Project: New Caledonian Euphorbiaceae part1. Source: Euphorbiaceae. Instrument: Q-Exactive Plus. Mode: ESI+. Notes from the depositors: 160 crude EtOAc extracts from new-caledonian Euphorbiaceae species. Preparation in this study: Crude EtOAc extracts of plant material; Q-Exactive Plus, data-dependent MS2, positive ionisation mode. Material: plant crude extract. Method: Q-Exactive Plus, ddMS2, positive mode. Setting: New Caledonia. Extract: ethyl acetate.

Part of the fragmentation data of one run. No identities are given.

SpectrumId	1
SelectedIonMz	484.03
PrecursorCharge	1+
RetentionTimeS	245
m/z	intensidad
135.0439	13
238.9998	4
266.9586	8
382.9844	96
383.9889	14
400.9946	10
410.9792	100
411.9829	16
415.0114	6
428.9897	10
$$$$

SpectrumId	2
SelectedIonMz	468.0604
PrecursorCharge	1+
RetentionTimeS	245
m/z	intensidad
114.0917	5
238.9862	13
241.0013	10
248.9702	4
250.9855	30
266.9809	40
268.9963	100
269.9998	4
284.9913	13
287.0067	23
367.0115	16
385.0221	23
395.0056	26
399.0381	4
413.0174	84
414.0202	10
417.0508	5
431.0259	12
$$$$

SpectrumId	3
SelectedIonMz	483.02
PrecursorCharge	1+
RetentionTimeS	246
m/z	intensidad
135.0441	15
266.9583	5
353.9810	8
358.0132	4
381.9836	13
382.9845	83
383.9908	9
400.9941	8
409.9802	12
410.9789	100
415.0106	10
428.9885	12
$$$$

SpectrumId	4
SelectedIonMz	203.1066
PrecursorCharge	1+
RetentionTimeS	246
m/z	intensidad
67.0547	9
69.0339	6
69.0702	9
81.0703	31
84.9601	9
93.0702	13
95.0858	48
105.0701	22
107.0492	8
107.0858	30
109.1013	48
119.0857	27
121.1010	16
123.0439	5
133.1010	26
145.1012	3
147.1165	55
157.1006	14
160.0884	6
161.0953	7
161.1321	18
174.0671	7
175.0751	8
175.1118	22
175.1476	10
185.0957	6
188.0828	18
203.1064	100
$$$$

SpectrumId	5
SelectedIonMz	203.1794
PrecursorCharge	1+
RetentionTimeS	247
m/z	intensidad
55.0548	3
67.0548	9
69.0705	8
79.0547	4
81.0703	42
83.0859	4
84.9603	6
91.0544	6
93.0702	15
95.0858	75
96.0892	3
105.0701	27
107.0857	46
109.1014	62
119.0855	23
121.1012	17
123.1167	8
133.1011	32
135.1169	4
147.1167	62
148.1201	4
157.1011	4
161.1323	18
175.0750	3
175.1121	8
175.1477	10
188.0826	8
203.1792	100
$$$$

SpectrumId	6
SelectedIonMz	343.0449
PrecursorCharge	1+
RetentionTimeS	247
m/z	intensidad
240.2318	45
285.0389	15
312.0268	6
312.9973	7
313.0332	56
314.0390	4
327.0128	8
328.0210	90
329.0253	9
343.0444	100
$$$$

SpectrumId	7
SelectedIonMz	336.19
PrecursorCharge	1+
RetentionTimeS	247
m/z	intensidad
81.0705	8
93.0700	19
105.0699	4
107.0851	4
109.1014	5
119.0855	4
177.0884	100
178.0916	5
219.0991	14
259.1667	24
260.1704	5
275.1613	10
303.1558	4
336.1865	9
$$$$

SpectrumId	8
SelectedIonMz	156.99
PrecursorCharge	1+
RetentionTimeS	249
m/z	intensidad
53.9397	4
72.9376	4
74.9380	29
78.9974	7
92.9484	10
97.0079	17
106.9921	40
115.9641	100
125.0025	54
126.9554	6
133.9745	19
$$$$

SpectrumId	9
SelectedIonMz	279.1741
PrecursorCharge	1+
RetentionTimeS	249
m/z	intensidad
149.0231	17
193.1006	10
195.1165	50
206.1083	7
207.1165	10
209.1322	9
211.1114	100
218.1089	22
219.1164	32
220.1229	11
221.0966	25
221.1317	49
223.1113	94
224.1146	8
231.1167	12
232.1242	8
235.1122	8
235.1477	45
236.1195	16
236.1537	10
237.1270	55
237.1628	18
246.1399	30
251.1427	13
261.1631	77
262.1671	11
265.0731	13
279.1738	43
$$$$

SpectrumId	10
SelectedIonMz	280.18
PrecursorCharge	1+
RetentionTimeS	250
m/z	intensidad
193.1013	10
195.1167	43
196.1202	10
211.1116	100
212.1150	25
218.1088	19
219.1164	31
220.1225	15
221.0969	27
221.1320	47
222.1354	14
223.1116	84
224.1151	24
231.1165	14
232.1231	8
235.1124	9
235.1479	39
236.1186	15
236.1523	17
237.1268	42
237.1636	15
238.1306	13
246.1402	26
247.1433	9
251.1426	12
261.1635	66
262.1670	26
280.1771	14
$$$$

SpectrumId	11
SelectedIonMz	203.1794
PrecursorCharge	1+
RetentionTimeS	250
m/z	intensidad
55.0548	5
65.0716	5
67.0547	7
69.0704	8
81.0703	26
83.0858	6
84.9602	8
91.0545	5
93.0702	10
95.0858	56
105.0700	22
107.0857	32
109.1014	41
119.0856	32
121.1013	19
123.1167	9
133.1011	36
135.1167	3
145.1010	4
147.1167	63
148.1200	4
159.1167	3
161.1323	28
175.1479	10
203.1793	100
$$$$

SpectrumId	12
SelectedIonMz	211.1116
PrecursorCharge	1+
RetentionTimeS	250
m/z	intensidad
94.0653	2
119.0603	2
155.0854	1
167.0852	1
168.0930	3
178.0773	1
181.0646	8
183.1165	4
193.1007	3
195.0795	1
196.0880	21
197.0918	2
211.1115	100
$$$$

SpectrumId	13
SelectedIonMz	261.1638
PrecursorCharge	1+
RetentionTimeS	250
m/z	intensidad
207.1163	2
217.1010	3
218.1088	30
219.1165	29
220.1212	4
231.1166	24
232.1236	12
233.1313	3
245.1320	2
246.1401	41
247.1435	4
261.1634	100
$$$$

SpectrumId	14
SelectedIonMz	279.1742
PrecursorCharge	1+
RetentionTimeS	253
m/z	intensidad
149.0231	28
181.1014	6
193.1013	8
195.1166	43
207.1163	6
209.1322	7
211.1114	100
212.1141	10
218.1086	16
219.1165	30
220.1237	9
221.0965	25
221.1318	45
223.1114	90
224.1148	10
231.1166	15
232.1243	8
235.1123	10
235.1477	43
236.1188	16
236.1538	8
237.1271	46
237.1632	17
246.1403	28
251.1422	14
261.1634	68
262.1664	9
279.1732	42
$$$$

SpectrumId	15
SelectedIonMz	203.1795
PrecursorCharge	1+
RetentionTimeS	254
m/z	intensidad
55.0547	2
67.0547	5
69.0704	7
79.0545	2
81.0703	21
84.9603	4
91.0546	4
93.0701	11
95.0858	50
96.0890	2
105.0701	19
107.0857	30
109.1013	36
119.0856	18
121.1012	20
123.1169	7
133.1011	28
135.1167	5
147.1166	53
148.1201	4
161.1323	17
175.1478	9
203.1792	100
$$$$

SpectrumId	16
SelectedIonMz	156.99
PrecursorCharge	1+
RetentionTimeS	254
m/z	intensidad
74.9380	30
78.9975	7
92.9484	10
97.0079	16
106.9921	39
113.9638	5
115.9641	100
125.0025	52
126.9553	5
133.9745	19
$$$$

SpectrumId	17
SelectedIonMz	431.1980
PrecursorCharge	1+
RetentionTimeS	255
m/z	intensidad
195.0917	9
220.0867	100
221.0900	8
237.1131	19
313.1444	50
314.1468	8
431.1974	85
$$$$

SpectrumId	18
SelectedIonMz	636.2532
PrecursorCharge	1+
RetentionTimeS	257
m/z	intensidad
286.1278	6
299.1359	37
300.1432	12
313.1519	9
314.1239	5
314.1594	50
327.1302	8
327.1675	8
328.1391	6
341.1847	13
342.1550	12
369.1770	7
385.1964	8
395.1817	6
412.1828	15
413.1919	100
414.1940	9
422.1673	13
440.1787	13
441.1859	50
442.1916	12
576.2306	6
586.2131	7
604.2253	10
$$$$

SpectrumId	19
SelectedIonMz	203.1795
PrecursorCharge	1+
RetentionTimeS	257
m/z	intensidad
55.0547	2
67.0549	5
69.0705	6
79.0546	3
81.0703	25
84.9604	6
91.0545	3
93.0702	10
95.0859	49
96.0891	3
105.0701	17
107.0858	31
109.1014	33
119.0856	17
121.1013	19
123.1170	5
133.1012	19
135.1168	5
147.1167	54
148.1202	4
161.1324	16
175.1479	8
203.1793	100
$$$$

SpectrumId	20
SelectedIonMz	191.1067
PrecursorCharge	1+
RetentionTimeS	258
m/z	intensidad
57.0704	3
61.0111	7
69.0704	2
81.0702	6
83.0857	2
93.0701	4
95.0856	6
105.9631	8
107.0856	9
109.1012	4
111.0443	5
119.0015	2
119.0861	2
121.0643	6
121.1012	9
131.0859	2
133.1010	7
135.0803	39
135.1170	11
145.1010	10
149.0959	4
149.1322	2
163.0271	7
163.1116	19
173.0962	22
173.1326	3
176.0829	9
191.1064	100
$$$$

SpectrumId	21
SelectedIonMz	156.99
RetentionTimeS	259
m/z	intensidad
74.9380	27
78.9974	8
92.9484	10
97.0078	17
106.9921	39
113.9638	4
115.9641	100
125.0025	53
126.9553	5
133.9745	20
$$$$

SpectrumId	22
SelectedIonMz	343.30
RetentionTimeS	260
m/z	intensidad
183.1742	5
240.2321	100
241.2359	8
282.0880	14
310.0835	9
328.0937	8
$$$$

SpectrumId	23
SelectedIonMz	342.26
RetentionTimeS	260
m/z	intensidad
240.2321	100
282.0883	28
310.0838	19
327.0863	7
328.0945	14
$$$$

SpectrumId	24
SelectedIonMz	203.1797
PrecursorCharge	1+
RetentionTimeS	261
m/z	intensidad
55.0549	5
57.0705	3
67.0548	4
69.0704	11
81.0703	16
83.0861	6
84.9602	5
91.0545	4
93.0702	6
95.0859	30
105.0701	22
107.0858	15
109.1014	23
119.0857	37
121.1013	17
123.1172	4
133.1012	47
135.1169	7
145.1009	7
147.1167	65
148.1198	5
159.1169	5
160.1247	7
161.1324	36
162.1357	3
175.1480	7
203.1793	100
$$$$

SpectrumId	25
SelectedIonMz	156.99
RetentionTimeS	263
m/z	intensidad
74.9380	30
78.9975	6
92.9484	10
97.0078	14
106.9921	35
115.9641	100
125.0025	46
126.9555	4
133.9745	21
$$$$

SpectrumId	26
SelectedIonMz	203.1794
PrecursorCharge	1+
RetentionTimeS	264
m/z	intensidad
55.0548	5
67.0548	6
69.0704	10
79.0545	3
81.0703	29
83.0860	5
84.9602	5
91.0545	5
93.0702	17
95.0858	57
96.0890	3
105.0700	26
107.0857	33
109.1013	45
110.1045	3
119.0856	27
121.1012	24
123.1170	8
133.1011	33
135.1170	7
145.1010	3
147.1166	63
148.1196	4
160.1231	3
161.1322	22
175.1481	10
203.1792	100
$$$$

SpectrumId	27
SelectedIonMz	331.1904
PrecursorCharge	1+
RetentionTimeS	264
m/z	intensidad
95.0859	12
147.0801	20
161.0959	21
185.0959	13
187.1114	15
199.1115	91
201.0906	21
211.1115	39
213.0910	21
213.1267	14
215.1061	20
225.1272	30
227.1063	72
235.1115	11
237.1270	11
239.1064	27
239.1423	21
241.1225	10
253.1221	40
253.1584	17
267.1738	65
268.1772	9
271.1334	12
277.1583	27
285.1850	13
295.1689	68
313.1794	100
314.1833	10
$$$$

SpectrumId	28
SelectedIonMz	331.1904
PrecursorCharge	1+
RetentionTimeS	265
m/z	intensidad
147.0800	15
161.0958	25
185.0957	15
187.1117	15
199.1115	100
200.1147	22
201.0908	21
211.1113	39
213.0907	21
213.1271	12
215.1062	20
225.1270	30
227.1064	61
228.1099	18
235.1114	13
239.1060	24
239.1425	20
241.1217	13
253.1216	39
253.1574	17
254.1264	18
267.1740	56
268.1772	24
277.1583	22
295.1688	55
296.1721	25
313.1793	80
314.1829	36
$$$$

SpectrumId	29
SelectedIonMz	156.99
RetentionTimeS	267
m/z	intensidad
74.9380	29
78.9975	6
92.9484	10
97.0079	12
106.9922	34
115.9642	100
125.0025	44
126.9555	5
133.9746	21
$$$$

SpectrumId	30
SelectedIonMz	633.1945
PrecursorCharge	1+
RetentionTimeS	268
m/z	intensidad
63.9788	6
328.0913	100
329.0958	8
573.1744	7
633.1935	71
$$$$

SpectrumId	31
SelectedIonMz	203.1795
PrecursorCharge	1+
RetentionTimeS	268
m/z	intensidad
55.0549	6
67.0547	6
69.0704	10
79.0545	4
81.0703	28
83.0859	5
84.9601	7
91.0544	6
93.0703	13
95.0858	57
105.0701	28
107.0857	32
109.1013	43
119.0856	37
121.1011	22
123.1169	10
133.1011	43
134.1047	3
135.1167	7
145.1012	6
146.1049	4
147.1167	71
148.1207	5
159.1163	5
160.1223	5
161.1325	24
175.1482	9
203.1792	100
$$$$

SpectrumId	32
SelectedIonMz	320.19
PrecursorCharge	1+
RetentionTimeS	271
m/z	intensidad
63.9138	6
81.0703	5
259.1666	100
260.1700	33
320.1913	7
$$$$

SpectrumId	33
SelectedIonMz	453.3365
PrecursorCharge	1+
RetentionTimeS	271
m/z	intensidad
81.0703	31
93.0702	27
95.0859	63
105.0701	33
107.0858	68
109.1013	46
114.0916	23
119.0855	70
121.1011	53
133.1010	58
135.1167	30
145.1010	54
147.1167	33
159.1167	48
161.1320	43
165.0545	40
173.1317	24
175.1481	34
177.1635	22
187.1479	56
189.1637	96
201.1634	100
203.1796	27
213.1630	42
215.1791	40
219.1741	35
239.0008	25
407.3305	22
$$$$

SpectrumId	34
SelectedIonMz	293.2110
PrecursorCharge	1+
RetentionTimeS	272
m/z	intensidad
57.0341	24
67.0549	24
71.0860	35
79.0546	11
81.0702	33
83.0858	9
91.0546	12
93.0702	38
95.0494	32
95.0859	27
99.0808	10
105.0701	19
107.0858	22
109.0652	20
117.0697	8
119.0857	32
121.1011	30
131.0855	24
133.1013	26
145.1008	19
147.1167	10
151.1116	100
159.1167	12
163.1113	11
177.1272	26
219.1744	24
275.2013	10
293.2072	9
$$$$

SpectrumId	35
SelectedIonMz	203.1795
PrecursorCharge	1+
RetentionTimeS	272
m/z	intensidad
55.0549	3
67.0549	3
69.0704	18
81.0703	26
83.0858	7
84.9600	18
91.0547	4
93.0700	12
95.0858	45
105.0700	27
107.0857	27
109.1013	35
119.0857	42
121.1011	16
123.1169	10
133.1011	51
135.1166	8
145.1011	7
147.1167	74
148.1204	4
159.1161	3
160.1232	8
161.1324	26
162.9742	3
175.1479	8
180.9837	3
203.1793	100
$$$$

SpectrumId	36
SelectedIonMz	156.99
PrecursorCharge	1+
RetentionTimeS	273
m/z	intensidad
74.9380	30
78.9974	5
92.9484	10
97.0079	12
106.9921	31
115.9641	100
125.0025	38
133.9745	20
$$$$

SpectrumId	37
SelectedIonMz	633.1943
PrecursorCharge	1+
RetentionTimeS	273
m/z	intensidad
328.0914	100
329.0933	9
573.1699	11
615.1807	8
633.1937	84
$$$$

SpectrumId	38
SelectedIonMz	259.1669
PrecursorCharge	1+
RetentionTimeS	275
m/z	intensidad
68.9459	2
72.9375	2
128.9262	2
151.9460	2
173.1330	2
197.8920	3
201.1639	3
207.8753	20
208.8764	2
225.8862	20
230.8898	2
241.1932	2
259.1667	100
$$$$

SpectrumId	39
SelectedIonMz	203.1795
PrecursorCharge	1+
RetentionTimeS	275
m/z	intensidad
55.0548	4
57.0704	4
67.0547	6
69.0704	14
81.0703	47
83.0858	8
84.9602	7
91.0545	4
93.0703	10
95.0858	57
105.0701	25
107.0857	22
109.1013	39
119.0855	38
121.1011	20
123.1169	12
133.1012	43
135.1170	8
145.1008	6
147.1166	78
148.1203	5
159.1165	4
160.1232	6
161.1324	35
175.1479	10
203.1792	100
$$$$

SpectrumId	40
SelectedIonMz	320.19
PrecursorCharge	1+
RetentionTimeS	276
m/z	intensidad
259.1665	100
260.1698	34
320.1919	6
$$$$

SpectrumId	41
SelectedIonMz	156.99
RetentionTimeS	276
m/z	intensidad
74.9380	30
78.9975	6
92.9484	11
97.0079	13
106.9921	33
115.9642	100
125.0025	39
133.9746	20
$$$$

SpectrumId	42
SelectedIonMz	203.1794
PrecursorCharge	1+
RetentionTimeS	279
m/z	intensidad
55.0548	5
65.9786	5
67.0549	10
69.0704	13
81.0703	37
83.0859	5
84.9602	16
91.0545	9
93.0702	19
95.0858	56
105.0700	39
107.0857	32
109.1013	45
119.0856	45
121.1011	29
123.1169	18
133.1011	54
135.1166	11
147.1166	96
148.1200	8
159.1163	5
160.1218	6
161.1323	35
175.1478	8
203.1792	100
$$$$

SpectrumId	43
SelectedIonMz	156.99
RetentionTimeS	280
m/z	intensidad
74.9380	31
78.9974	5
92.9483	11
97.0078	11
106.9921	29
115.9641	100
125.0024	40
133.9745	23
$$$$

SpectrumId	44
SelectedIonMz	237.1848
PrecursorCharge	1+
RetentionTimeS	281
m/z	intensidad
55.9350	17
69.0340	27
69.0705	8
71.0497	71
81.0703	34
93.0702	22
95.0858	12
99.0807	26
105.0700	14
107.0857	25
109.0649	31
109.1013	22
121.1010	11
123.0805	8
123.1168	20
125.0962	12
127.1117	81
133.1010	52
139.1118	8
145.1011	20
147.1165	9
151.1116	100
155.1066	12
159.1163	9
179.1427	14
183.9119	18
201.9224	10
213.9227	23
$$$$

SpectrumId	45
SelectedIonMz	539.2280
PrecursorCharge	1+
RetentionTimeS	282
m/z	intensidad
102.1224	5
191.0695	9
207.1525	5
209.0804	100
211.1232	5
223.0957	9
237.1123	8
247.0956	38
263.1277	24
269.1166	6
273.1119	5
273.1472	6
275.1279	5
283.1323	26
297.1126	5
301.1429	9
312.1365	5
315.1572	17
324.3654	5
325.1436	25
343.1536	8
381.1335	16
385.1342	5
395.1449	6
$$$$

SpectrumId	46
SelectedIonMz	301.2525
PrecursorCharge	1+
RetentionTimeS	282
m/z	intensidad
67.0546	11
79.0546	11
81.0702	74
93.0700	40
95.0858	100
97.1013	23
105.0697	21
107.0854	52
109.1014	49
119.0855	40
121.1011	49
123.0805	12
123.1163	44
131.0855	24
133.1010	34
135.1165	35
145.1010	23
147.1165	30
149.1325	42
159.1161	32
161.1322	21
163.1477	21
173.1324	21
175.1477	39
187.1478	29
241.1933	11
283.2426	52
301.2510	20
$$$$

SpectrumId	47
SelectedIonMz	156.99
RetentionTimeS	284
m/z	intensidad
74.9380	30
78.9974	5
92.9484	10
97.0079	13
106.9921	29
115.9641	100
125.0025	39
133.9745	21
$$$$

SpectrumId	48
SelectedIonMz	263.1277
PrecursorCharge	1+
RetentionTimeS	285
m/z	intensidad
69.0703	3
151.0750	3
175.0750	15
177.0543	3
179.0698	4
185.0958	7
189.0906	9
191.0699	6
193.0859	4
193.1219	4
195.0648	6
203.0703	8
203.1060	6
205.0862	4
209.0804	26
213.0907	20
214.0964	3
217.1218	7
221.0813	11
221.1165	18
227.1065	5
231.1014	4
233.0803	30
235.0956	3
245.1168	70
246.1200	8
248.1038	22
263.1272	100
$$$$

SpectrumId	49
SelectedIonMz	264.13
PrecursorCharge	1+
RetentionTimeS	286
m/z	intensidad
175.0752	24
177.0546	6
185.0956	10
189.0907	12
191.0701	12
193.0856	6
193.1221	5
195.0650	9
203.0700	16
203.1062	10
209.0806	43
210.0839	9
213.0907	25
214.0953	9
217.1217	10
221.0813	16
221.1166	24
222.1201	6
227.1063	8
231.1008	6
232.1081	5
233.0805	46
234.0841	12
245.1168	100
246.1202	31
248.1038	33
249.1073	8
264.1307	45
$$$$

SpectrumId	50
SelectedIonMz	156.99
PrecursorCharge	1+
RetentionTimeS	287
m/z	intensidad
74.9380	30
78.9974	4
92.9484	10
97.0079	12
106.9921	26
115.9642	100
125.0025	35
133.9745	22
$$$$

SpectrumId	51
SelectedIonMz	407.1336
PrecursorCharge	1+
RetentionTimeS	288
m/z	intensidad
143.0340	10
212.1183	17
223.0600	9
231.0657	4
245.0806	7
273.0747	12
277.1070	7
287.0905	23
291.0861	7
297.0748	17
301.1076	9
311.0912	11
315.0862	41
329.1013	100
330.1058	10
$$$$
